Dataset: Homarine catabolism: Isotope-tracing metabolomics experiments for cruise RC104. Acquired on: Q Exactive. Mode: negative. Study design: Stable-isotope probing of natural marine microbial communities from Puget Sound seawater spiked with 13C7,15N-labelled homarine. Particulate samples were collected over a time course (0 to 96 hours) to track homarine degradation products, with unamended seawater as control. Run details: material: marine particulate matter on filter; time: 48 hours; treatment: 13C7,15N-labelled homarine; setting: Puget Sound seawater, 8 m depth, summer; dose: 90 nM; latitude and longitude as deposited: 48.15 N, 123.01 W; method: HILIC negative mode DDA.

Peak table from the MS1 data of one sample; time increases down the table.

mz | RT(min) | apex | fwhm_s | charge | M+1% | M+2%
74.0234 | 5.47 | 1.3e4 | 9 | - | - | -
211.8819 | 5.49 | 1.8e4 | 17 | - | - | -
145.0506 | 5.51 | 1.7e4 | 11 | - | - | -
204.9122 | 5.51 | 1.7e4 | 47 | - | - | -
273.9165 | 5.51 | 1.6e4 | 68 | - | - | -
211.9115 | 5.53 | 4.4e4 | 18 | - | - | -
112.0502 | 5.53 | 2.0e4 | 23 | - | - | -
186.9575 | 5.53 | 1.8e4 | 49 | - | - | -
61.0171 | 5.55 | 5.5e4 | 7 | - | - | -
167.9515 | 5.55 | 2.1e4 | 53 | - | - | -
61.0360 | 5.60 | 3.4e4 | 30 | - | - | -
157.0106 | 5.65 | 1.2e4 | 17 | - | - | -
88.0390 | 5.67 | 4.0e4 | 45 | - | - | -
65.9972 | 5.67 | 2.2e4 | 9 | - | - | -
85.9982 | 5.67 | 1.9e4 | 20 | - | - | -
61.0027 | 5.69 | 1.6e4 | 67 | - | - | -
112.9842 | 5.69 | 1.3e4 | 21 | - | - | -
128.0340 | 5.71 | 1.3e4 | 27 | - | - | -
61.1149 | 5.75 | 8.2e4 | 9 | - | - | -
211.0663 | 5.75 | 1.4e4 | 9 | - | - | -
141.0293 | 5.82 | 1.3e4 | 21 | - | - | -
214.0380 | 5.84 | 1.6e4 | 17 | - | - | -
149.0596 | 5.84 | 1.5e4 | 76 | - | - | -
61.0169 | 5.86 | 8.4e4 | 9 | - | - | -
152.0375 | 5.86 | 5.5e4 | 20 | - | - | -
132.0554 | 5.88 | 1.0e5 | 10 | - | - | -
61.1150 | 5.88 | 8.3e4 | 13 | - | - | -
120.0553 | 5.88 | 6.4e4 | 5 | - | - | -
145.0507 | 5.88 | 5.7e4 | 14 | - | - | -
105.0444 | 5.88 | 5.2e4 | 11 | - | - | -
133.0504 | 5.88 | 4.0e4 | 5 | - | - | -
121.0506 | 5.88 | 3.1e4 | 22 | - | - | -
111.0550 | 5.88 | 3.0e4 | 13 | - | - | -
130.0397 | 5.88 | 2.9e4 | 8 | - | - | -
157.0507 | 5.88 | 2.9e4 | 16 | - | - | -
118.0397 | 5.88 | 2.8e4 | 12 | - | - | -
97.0393 | 5.88 | 2.5e4 | 12 | - | - | -
159.0665 | 5.88 | 2.4e4 | 9 | - | - | -
122.0346 | 5.88 | 2.3e4 | 41 | - | - | -
93.0080 | 5.88 | 2.3e4 | 13 | - | - | -
171.0664 | 5.88 | 2.2e4 | 9 | - | - | -
173.0819 | 5.88 | 1.3e4 | 12 | - | - | -
82.0396 | 5.90 | 8.3e4 | 8 | - | - | -
92.0240 | 5.90 | 7.2e4 | 8 | - | - | -
110.0346 | 5.90 | 3.8e4 | 9 | - | - | -
124.0503 | 5.90 | 3.5e4 | 13 | - | - | -
148.0504 | 5.90 | 3.2e4 | 11 | - | - | -
212.1323 | 5.90 | 2.9e4 | 19 | - | - | -
147.0662 | 5.90 | 2.5e4 | 11 | - | - | -
96.0553 | 5.90 | 2.3e4 | 15 | - | - | -
134.0711 | 5.90 | 2.0e4 | 5 | - | - | -
162.0661 | 5.90 | 1.7e4 | 12 | - | - | -
108.0553 | 5.90 | 1.6e4 | 11 | - | - | -
215.0819 | 5.90 | 1.5e4 | 98 | - | - | -
146.0711 | 5.90 | 1.5e4 | 20 | - | - | -
95.9747 | 5.92 | 5.0e4 | 99 | - | - | -
281.2481 | 5.92 | 2.2e4 | 66 | - | - | -
93.9716 | 5.92 | 1.9e4 | 24 | - | - | -
157.0105 | 5.92 | 1.7e4 | 12 | - | - | -
171.1015 | 5.92 | 1.4e4 | 73 | - | - | -
211.2785 | 5.97 | 4.6e4 | 21 | - | - | -
103.0386 | 6.02 | 1.5e4 | 54 | - | - | -
61.0160 | 6.04 | 6.7e4 | 5 | - | - | -
164.0342 | 6.06 | 1.3e4 | 68 | - | - | -
71.0124 | 6.08 | 6.5e4 | 28 | - | - | -
142.0592 | 6.08 | 2.1e4 | 18 | - | - | -
148.1119 | 6.11 | 4.3e4 | 105 | - | - | -
92.0491 | 6.15 | 4.4e4 | 56 | - | - | -
142.0529 | 6.15 | 2.9e4 | 20 | - | - | -
174.0021 | 6.15 | 1.4e4 | 16 | - | - | -
95.9841 | 6.15 | 1.2e4 | 46 | - | - | -
61.1149 | 6.17 | 9.4e4 | 15 | - | - | -
143.0626 | 6.17 | 6.8e4 | 20 | - | - | -
212.8739 | 6.17 | 4.3e4 | 15 | - | - | -
99.0663 | 6.17 | 3.0e4 | 23 | - | - | -
137.0425 | 6.17 | 2.1e4 | 24 | - | - | -
216.0246 | 6.17 | 1.8e4 | 42 | - | - | -
211.9993 | 6.17 | 1.6e4 | 13 | - | - | -
212.1308 | 6.22 | 3.5e4 | 16 | - | - | -
179.9573 | 6.22 | 1.5e4 | 25 | - | - | -
157.0105 | 6.22 | 1.4e4 | 35 | - | - | -
145.0505 | 6.24 | 5.6e4 | 7 | - | - | -
134.0347 | 6.24 | 4.0e4 | 11 | - | - | -
95.9827 | 6.24 | 2.0e4 | 25 | - | - | -
355.1869 | 6.24 | 1.7e4 | 57 | - | - | -
132.0190 | 6.24 | 1.2e4 | 15 | - | - | -
112.0156 | 6.26 | 2.4e4 | 30 | - | - | -
339.0497 | 6.31 | 2.8e4 | 13 | - | - | -
224.0452 | 6.31 | 2.4e4 | 47 | - | - | -
251.0780 | 6.31 | 1.9e4 | 42 | - | - | -
105.0444 | 6.33 | 5.5e4 | 5 | - | - | -
120.0553 | 6.33 | 5.2e4 | 5 | - | - | -
145.0507 | 6.33 | 5.1e4 | 4 | - | - | -
123.0550 | 6.33 | 5.0e4 | 5 | - | - | -
133.0507 | 6.33 | 4.1e4 | 4 | - | - | -
136.0504 | 6.33 | 3.5e4 | 17 | - | - | -
265.0438 | 6.33 | 3.3e4 | 22 | - | - | -
131.0349 | 6.33 | 3.3e4 | 10 | - | - | -
110.0346 | 6.33 | 3.1e4 | 12 | - | - | -
65.0131 | 6.33 | 2.9e4 | 12 | - | - | -
159.0662 | 6.33 | 2.8e4 | 32 | - | - | -
163.0609 | 6.33 | 2.7e4 | 8 | - | - | -
79.9560 | 6.33 | 2.2e4 | 30 | - | - | -
93.0080 | 6.33 | 2.2e4 | 13 | - | - | -
138.0660 | 6.33 | 2.1e4 | 8 | - | - | -
212.1223 | 6.33 | 1.9e4 | 112 | - | - | -
96.9103 | 6.33 | 1.7e4 | 33 | - | - | -
125.0343 | 6.33 | 1.4e4 | 22 | - | - | -
154.0862 | 6.36 | 5.5e4 | 75 | - | - | -
96.9760 | 6.38 | 8.8e4 | 29 | - | - | -
121.0281 | 6.38 | 2.9e4 | 33 | - | - | -
290.0171 | 6.38 | 2.1e4 | 13 | - | - | -
172.1208 | 6.38 | 2.0e4 | 23 | - | - | -
165.0676 | 6.38 | 2.0e4 | 13 | - | - | -
134.9720 | 6.38 | 1.7e4 | 37 | - | - | -
211.9113 | 6.40 | 3.9e4 | 9 | - | - | -
112.0220 | 6.40 | 3.6e4 | 28 | - | - | -
103.0135 | 6.40 | 2.1e4 | 25 | - | - | -
265.1569 | 6.40 | 1.6e4 | 52 | - | - | -
110.0234 | 6.40 | 1.5e4 | 38 | - | - | -
236.1242 | 6.40 | 1.4e4 | 54 | - | - | -
244.0587 | 6.40 | 1.3e4 | 28 | - | - | -
203.1030 | 6.42 | 1.4e4 | 42 | - | - | -
211.0662 | 6.42 | 1.4e4 | 26 | - | - | -
157.0859 | 6.42 | 1.4e4 | 14 | - | - | -
211.2782 | 6.44 | 5.5e4 | 11 | - | - | -
212.8741 | 6.44 | 5.1e4 | 16 | - | - | -
327.0231 | 6.44 | 2.0e4 | 26 | - | - | -
165.0708 | 6.44 | 1.8e4 | 38 | - | - | -
328.0447 | 6.44 | 1.6e4 | 46 | - | - | -
115.0257 | 6.46 | 1.5e4 | 22 | - | - | -
114.0287 | 6.46 | 1.5e4 | 24 | - | - | -
131.0701 | 6.46 | 1.4e4 | 11 | - | - | -
145.0505 | 6.48 | 3.0e4 | 10 | - | - | -
98.9476 | 6.50 | 6.3e4 | 181 | - | - | -
61.0167 | 6.52 | 9.0e4 | 18 | - | - | -
61.0360 | 6.52 | 3.4e4 | 59 | - | - | -
120.0554 | 6.55 | 7.2e4 | 8 | - | - | -
105.0444 | 6.55 | 5.6e4 | 15 | - | - | -
134.0346 | 6.55 | 5.5e4 | 9 | - | - | -
136.0503 | 6.55 | 4.6e4 | 10 | - | - | -
131.0350 | 6.55 | 4.5e4 | 8 | - | - | -
148.0504 | 6.55 | 4.2e4 | 9 | - | - | -
121.0506 | 6.55 | 4.1e4 | 8 | - | - | -
130.0398 | 6.55 | 3.7e4 | 12 | - | - | -
124.0503 | 6.55 | 3.5e4 | 9 | - | - | -
118.0397 | 6.55 | 3.4e4 | 12 | - | - | -
186.0774 | 6.55 | 3.3e4 | 8 | - | - | -
171.0666 | 6.55 | 3.1e4 | 8 | - | - | -
157.0507 | 6.55 | 2.9e4 | 10 | - | - | -
147.0664 | 6.55 | 2.8e4 | 8 | - | - | -
96.0553 | 6.55 | 2.3e4 | 12 | - | - | -
122.0346 | 6.55 | 2.3e4 | 13 | - | - | -
175.0615 | 6.55 | 2.1e4 | 9 | - | - | -
212.1236 | 6.55 | 1.7e4 | 38 | - | - | -
108.0553 | 6.55 | 1.6e4 | 11 | - | - | -
119.0600 | 6.55 | 1.6e4 | 9 | - | - | -
123.0186 | 6.55 | 1.3e4 | 12 | - | - | -
94.9124 | 6.55 | 1.3e4 | 18 | - | - | -
172.9568 | 6.57 | 3.1e4 | 14 | - | - | -
294.1787 | 6.57 | 1.3e4 | 32 | - | - | -
132.0190 | 6.59 | 1.6e4 | 20 | - | - | -
150.0661 | 6.61 | 3.4e4 | 9 | - | - | -
212.1322 | 6.61 | 2.9e4 | 6 | - | - | -
121.0394 | 6.61 | 1.3e4 | 8 | - | - | -
134.0711 | 6.61 | 1.2e4 | 11 | - | - | -
103.9188 | 6.63 | 1.2e4 | 11 | - | - | -
61.1153 | 6.65 | 2.8e4 | 26 | - | - | -
212.8762 | 6.65 | 1.5e4 | 18 | - | - | -
61.0040 | 6.65 | 1.3e4 | 5 | - | - | -
140.9851 | 6.67 | 4.8e4 | 29 | - | - | -
134.8648 | 6.67 | 1.3e4 | 17 | - | - | -
160.0604 | 6.69 | 1.6e4 | 31 | - | - | -
211.7863 | 6.69 | 1.5e4 | 43 | - | - | -
204.9123 | 6.72 | 2.7e4 | 70 | - | - | -
297.1524 | 6.72 | 1.2e4 | 15 | - | - | -
157.0146 | 6.74 | 9.1e4 | 9 | - | - | -
188.9384 | 6.76 | 7.0e4 | 68 | - | - | -
170.0812 | 6.76 | 1.2e4 | 30 | - | - | -
61.0161 | 6.78 | 3.9e4 | 16 | - | - | -
212.0169 | 6.78 | 3.4e4 | 28 | - | - | -
61.0019 | 6.78 | 1.3e4 | 8 | - | - | -
61.0008 | 6.81 | 9.0e4 | 7 | - | - | -
132.0554 | 6.81 | 5.9e4 | 13 | - | - | -
134.9719 | 6.81 | 1.4e4 | 9 | - | - | -
294.9030 | 6.83 | 1.8e4 | 52 | - | - | -
250.0362 | 6.83 | 1.5e4 | 61 | - | - | -
184.0064 | 6.85 | 1.3e4 | 48 | - | - | -
109.0758 | 6.87 | 1.2e4 | 33 | - | - | -
272.0183 | 6.87 | 1.2e4 | 17 | - | - | -
157.0144 | 6.90 | 9.5e4 | 12 | - | - | -
124.0002 | 6.90 | 2.6e4 | 8 | - | - | -
96.9760 | 6.92 | 8.9e4 | 31 | - | - | -
96.9834 | 6.92 | 3.0e4 | 37 | - | - | -
244.9052 | 6.94 | 1.6e4 | 37 | - | - | -
74.9924 | 6.97 | 6.0e4 | 34 | - | - | -
96.9103 | 6.97 | 1.5e4 | 33 | - | - | -
103.9188 | 6.97 | 1.3e4 | 31 | - | - | -
211.2789 | 6.99 | 5.5e4 | 10 | - | - | -
212.8738 | 6.99 | 5.3e4 | 16 | - | - | -
169.0971 | 6.99 | 3.1e4 | 106 | - | - | -
197.0048 | 6.99 | 2.3e4 | 25 | - | - | -
159.0661 | 6.99 | 1.5e4 | 21 | - | - | -
194.9049 | 6.99 | 1.5e4 | 63 | - | - | -
121.0506 | 7.00 | 4.0e4 | 5 | - | - | -
167.0565 | 7.00 | 4.0e4 | 135 | - | - | -
134.0459 | 7.00 | 3.3e4 | 22 | - | - | -
61.0364 | 7.00 | 2.1e4 | 14 | - | - | -
115.0055 | 7.00 | 1.5e4 | 29 | - | - | -
158.0155 | 7.00 | 1.3e4 | 33 | - | - | -
136.0270 | 7.02 | 1.9e4 | 9 | - | - | -
220.0082 | 7.02 | 1.2e4 | 9 | - | - | -
212.2360 | 7.04 | 3.9e4 | 19 | - | - | -
158.9552 | 7.04 | 1.7e4 | 34 | - | - | -
61.0254 | 7.04 | 1.6e4 | 35 | - | - | -
182.9303 | 7.04 | 1.5e4 | 23 | - | - | -
94.9124 | 7.04 | 1.3e4 | 9 | - | - | -
95.9747 | 7.07 | 5.6e4 | 55 | - | - | -
157.0121 | 7.07 | 5.2e4 | 21 | - | - | -
120.0554 | 7.07 | 4.2e4 | 9 | - | - | -
97.0393 | 7.07 | 3.4e4 | 21 | - | - | -
162.0661 | 7.07 | 1.4e4 | 8 | - | - | -
211.0663 | 7.07 | 1.2e4 | 26 | - | - | -
91.0287 | 7.09 | 9.0e4 | 8 | - | - | -
96.9760 | 7.09 | 8.4e4 | 18 | - | - | -
132.0554 | 7.09 | 8.4e4 | 9 | - | - | -
145.0507 | 7.09 | 4.9e4 | 9 | - | - | -
130.0398 | 7.09 | 4.6e4 | 7 | - | - | -
171.0665 | 7.09 | 3.4e4 | 8 | - | - | -
131.0350 | 7.09 | 3.4e4 | 11 | - | - | -
133.0507 | 7.09 | 3.1e4 | 9 | - | - | -
148.0504 | 7.09 | 3.0e4 | 29 | - | - | -
118.0397 | 7.09 | 2.6e4 | 14 | - | - | -
163.0614 | 7.09 | 2.0e4 | 9 | - | - | -
159.0662 | 7.09 | 1.9e4 | 5 | - | - | -
186.0774 | 7.09 | 1.9e4 | 13 | - | - | -
147.0664 | 7.09 | 1.8e4 | 23 | - | - | -
144.0555 | 7.09 | 1.5e4 | 7 | - | - | -
110.0346 | 7.11 | 4.0e4 | 25 | - | - | -
61.0360 | 7.11 | 3.1e4 | 33 | - | - | -
138.9402 | 7.14 | 1.4e4 | 58 | - | - | -
95.9747 | 7.16 | 4.9e4 | 14 | - | - | -
141.0181 | 7.16 | 2.5e4 | 39 | - | - | -
355.1867 | 7.16 | 2.0e4 | 21 | - | - | -
61.0134 | 7.16 | 1.5e4 | 68 | - | - | -
272.0182 | 7.16 | 1.2e4 | 38 | - | - | -
228.9312 | 7.18 | 5.4e4 | 65 | - | - | -
107.9328 | 7.18 | 2.0e4 | 26 | - | - | -
302.0278 | 7.18 | 1.2e4 | 12 | - | - | -
212.0173 | 7.20 | 3.6e4 | 30 | - | - | -
226.0826 | 7.20 | 2.2e4 | 31 | - | - | -
95.9843 | 7.20 | 1.2e4 | 10 | - | - | -
94.9916 | 7.24 | 2.0e4 | 8 | - | - | -
103.0387 | 7.26 | 1.3e4 | 12 | - | - | -
171.1015 | 7.26 | 1.2e4 | 22 | - | - | -
211.2785 | 7.29 | 4.5e4 | 22 | - | - | -
125.8990 | 7.29 | 3.7e4 | 87 | - | - | -
118.9407 | 7.29 | 2.5e4 | 37 | - | - | -
61.1149 | 7.30 | 8.3e4 | 11 | - | - | -
305.1113 | 7.33 | 2.8e4 | 16 | - | - | -
127.8960 | 7.33 | 1.5e4 | 32 | - | - | -
157.0146 | 7.35 | 9.0e4 | 6 | - | - | -
246.9292 | 7.35 | 2.4e4 | 51 | - | - | -
212.0254 | 7.35 | 2.2e4 | 91 | 3 | 50 | -
158.9333 | 7.35 | 1.7e4 | 13 | - | - | -
180.9570 | 7.37 | 3.8e4 | 34 | - | - | -
182.0482 | 7.37 | 1.9e4 | 9 | - | - | -
189.1023 | 7.37 | 1.9e4 | 22 | - | - | -
207.9442 | 7.37 | 1.4e4 | 32 | - | - | -
61.0167 | 7.39 | 9.3e4 | 10 | - | - | -
61.1150 | 7.39 | 8.4e4 | 6 | - | - | -
166.9563 | 7.39 | 4.7e4 | 100 | - | - | -
61.0363 | 7.39 | 3.6e4 | 8 | - | - | -
131.0831 | 7.39 | 1.7e4 | 35 | - | - | -
222.9140 | 7.39 | 1.7e4 | 64 | - | - | -
162.9589 | 7.41 | 8.7e4 | 76 | - | - | -
95.9747 | 7.41 | 5.6e4 | 88 | - | - | -
212.1316 | 7.41 | 3.6e4 | 20 | - | - | -
235.9529 | 7.41 | 2.3e4 | 21 | - | - | -
85.0281 | 7.43 | 7.6e4 | 103 | - | - | -
92.0240 | 7.46 | 5.8e4 | 6 | - | - | -
123.0551 | 7.46 | 4.7e4 | 7 | - | - | -
68.0128 | 7.46 | 4.3e4 | 6 | - | - | -
211.9112 | 7.46 | 3.6e4 | 9 | - | - | -
131.0350 | 7.46 | 3.0e4 | 11 | - | - | -
133.0507 | 7.46 | 2.6e4 | 16 | - | - | -
107.0237 | 7.46 | 2.4e4 | 17 | - | - | -
65.9972 | 7.46 | 1.5e4 | 16 | - | - | -
162.0661 | 7.46 | 1.5e4 | 9 | - | - | -
155.0814 | 7.48 | 9.9e4 | 17 | - | - | -
141.0001 | 7.48 | 6.8e4 | 38 | 1 | 11 | -
88.0390 | 7.48 | 4.5e4 | 85 | - | - | -
215.9928 | 7.48 | 2.0e4 | 46 | - | - | -
104.9267 | 7.48 | 1.5e4 | 32 | - | - | -
157.0146 | 7.50 | 9.6e4 | 8 | - | - | -
156.9420 | 7.53 | 3.2e4 | 59 | - | - | -
123.9007 | 7.56 | 6.5e4 | 165 | - | - | -
105.9880 | 7.56 | 2.9e4 | 81 | - | - | -
135.0299 | 7.56 | 2.6e4 | 6 | - | - | -
212.2380 | 7.60 | 2.2e4 | 22 | - | - | -
99.9244 | 7.60 | 1.2e4 | 80 | - | - | -
212.0177 | 7.63 | 3.1e4 | 21 | - | - | -
145.0507 | 7.65 | 6.1e4 | 7 | - | - | -
133.0504 | 7.65 | 4.4e4 | 9 | - | - | -
131.0350 | 7.65 | 4.1e4 | 14 | - | - | -
171.0666 | 7.65 | 3.4e4 | 16 | - | - | -
130.0397 | 7.65 | 3.2e4 | 6 | - | - | -
93.0080 | 7.65 | 2.6e4 | 12 | - | - | -
150.0549 | 7.65 | 1.9e4 | 11 | - | - | -
121.0394 | 7.65 | 1.8e4 | 13 | - | - | -
177.0772 | 7.65 | 1.7e4 | 25 | - | - | -
175.0609 | 7.65 | 1.6e4 | 17 | - | - | -
121.0282 | 7.68 | 2.9e4 | 80 | - | - | -
163.0615 | 7.68 | 2.5e4 | 13 | - | - | -
134.0346 | 7.72 | 4.1e4 | 11 | - | - | -
122.0346 | 7.72 | 3.6e4 | 12 | - | - | -
65.9972 | 7.72 | 2.9e4 | 7 | - | - | -
125.0343 | 7.72 | 2.8e4 | 8 | - | - | -
108.0189 | 7.72 | 2.4e4 | 14 | - | - | -
162.0661 | 7.72 | 2.4e4 | 29 | - | - | -
173.0822 | 7.72 | 1.7e4 | 31 | - | - | -
134.0711 | 7.72 | 1.5e4 | 10 | - | - | -
96.9760 | 7.74 | 7.0e4 | 19 | - | - | -
61.1150 | 7.76 | 7.3e4 | 7 | - | - | -
198.0777 | 7.76 | 1.2e4 | 9 | - | - | -
157.0508 | 7.79 | 2.8e4 | 16 | - | - | -
61.0166 | 7.81 | 9.1e4 | 5 | - | - | -
132.8665 | 7.81 | 4.5e4 | 67 | - | - | -
134.8648 | 7.81 | 1.4e4 | 70 | - | - | -
117.0737 | 7.81 | 1.3e4 | 16 | - | - | -
121.0281 | 7.83 | 3.3e4 | 11 | - | - | -
159.0763 | 7.86 | 4.5e4 | 30 | - | - | -
129.0308 | 7.86 | 1.5e4 | 16 | - | - | -
113.0230 | 7.86 | 1.4e4 | 43 | - | - | -
61.0165 | 7.88 | 6.5e4 | 5 | - | - | -
160.0604 | 7.88 | 2.0e4 | 26 | - | - | -
256.0855 | 7.88 | 1.7e4 | 16 | - | - | -
162.0760 | 7.90 | 5.4e4 | 16 | - | - | -
134.8636 | 7.90 | 2.4e4 | 59 | - | - | -
258.0800 | 7.90 | 1.9e4 | 22 | - | - | -
145.0507 | 7.92 | 6.3e4 | 10 | - | - | -
131.0350 | 7.92 | 5.1e4 | 9 | - | - | -
148.0504 | 7.92 | 4.6e4 | 15 | - | - | -
68.0128 | 7.92 | 3.7e4 | 19 | - | - | -
139.0500 | 7.92 | 3.4e4 | 15 | - | - | -
157.0507 | 7.92 | 3.2e4 | 7 | - | - | -
149.0457 | 7.92 | 2.7e4 | 12 | - | - | -
108.0553 | 7.92 | 2.6e4 | 30 | - | - | -
212.1322 | 7.92 | 2.5e4 | 18 | - | - | -
66.0084 | 7.92 | 2.4e4 | 7 | - | - | -
91.0022 | 7.92 | 2.3e4 | 11 | - | - | -
96.0553 | 7.92 | 2.2e4 | 38 | - | - | -
177.0771 | 7.92 | 1.7e4 | 9 | - | - | -
112.9842 | 7.92 | 1.7e4 | 37 | - | - | -
213.0121 | 7.92 | 1.7e4 | 13 | - | - | -
123.0186 | 7.92 | 1.4e4 | 11 | - | - | -
100.0026 | 7.92 | 1.4e4 | 28 | - | - | -
150.0160 | 7.95 | 5.1e4 | 13 | - | - | -
84.9893 | 7.95 | 3.9e4 | 30 | - | - | -
61.0007 | 7.97 | 9.5e4 | 18 | - | - | -
129.0310 | 7.97 | 4.1e4 | 12 | - | - | -
122.9744 | 7.97 | 3.0e4 | 13 | - | - | -
125.9894 | 7.97 | 2.8e4 | 24 | - | - | -
190.0087 | 7.97 | 1.6e4 | 19 | - | - | -
148.0425 | 7.99 | 7.7e4 | 17 | - | - | -
92.0240 | 7.99 | 7.6e4 | 11 | - | - | -
145.0508 | 7.99 | 7.5e4 | 8 | - | - | -
82.0284 | 7.99 | 7.1e4 | 15 | - | - | -
96.9760 | 7.99 | 6.1e4 | 6 | - | - | -
133.0507 | 7.99 | 5.8e4 | 15 | - | - | -
120.0554 | 7.99 | 5.5e4 | 11 | - | - | -
110.0346 | 7.99 | 4.7e4 | 11 | - | - | -
161.0443 | 7.99 | 4.3e4 | 15 | - | - | -
118.0397 | 7.99 | 4.3e4 | 9 | - | - | -
134.0346 | 7.99 | 4.2e4 | 15 | - | - | -
122.0345 | 7.99 | 3.9e4 | 9 | - | - | -
171.0665 | 7.99 | 3.3e4 | 19 | - | - | -
124.0503 | 7.99 | 3.2e4 | 9 | - | - | -
159.0665 | 7.99 | 3.2e4 | 6 | - | - | -
95.0237 | 7.99 | 3.0e4 | 20 | - | - | -
79.9559 | 7.99 | 3.0e4 | 28 | - | - | -
144.9565 | 7.99 | 2.8e4 | 21 | - | - | -
147.0663 | 7.99 | 2.7e4 | 16 | - | - | -
103.0387 | 7.99 | 2.6e4 | 27 | - | - | -
138.0660 | 7.99 | 2.5e4 | 15 | - | - | -
198.0777 | 7.99 | 2.3e4 | 10 | - | - | -
134.0478 | 7.99 | 2.3e4 | 16 | - | - | -
121.0394 | 7.99 | 2.0e4 | 18 | - | - | -
90.0083 | 7.99 | 1.9e4 | 12 | - | - | -
134.0711 | 7.99 | 1.8e4 | 11 | - | - | -
302.1353 | 7.99 | 1.6e4 | 18 | - | - | -
175.0616 | 7.99 | 1.5e4 | 15 | - | - | -
164.0454 | 7.99 | 1.4e4 | 12 | - | - | -
112.0390 | 7.99 | 1.4e4 | 9 | - | - | -
106.9794 | 8.01 | 4.1e4 | 16 | - | - | -
96.0077 | 8.01 | 1.8e4 | 12 | - | - | -
116.0339 | 8.01 | 1.5e4 | 47 | - | - | -
146.9721 | 8.04 | 5.9e4 | 25 | - | - | -
129.0179 | 8.04 | 3.7e4 | 21 | - | - | -
164.9702 | 8.04 | 2.3e4 | 9 | - | - | -
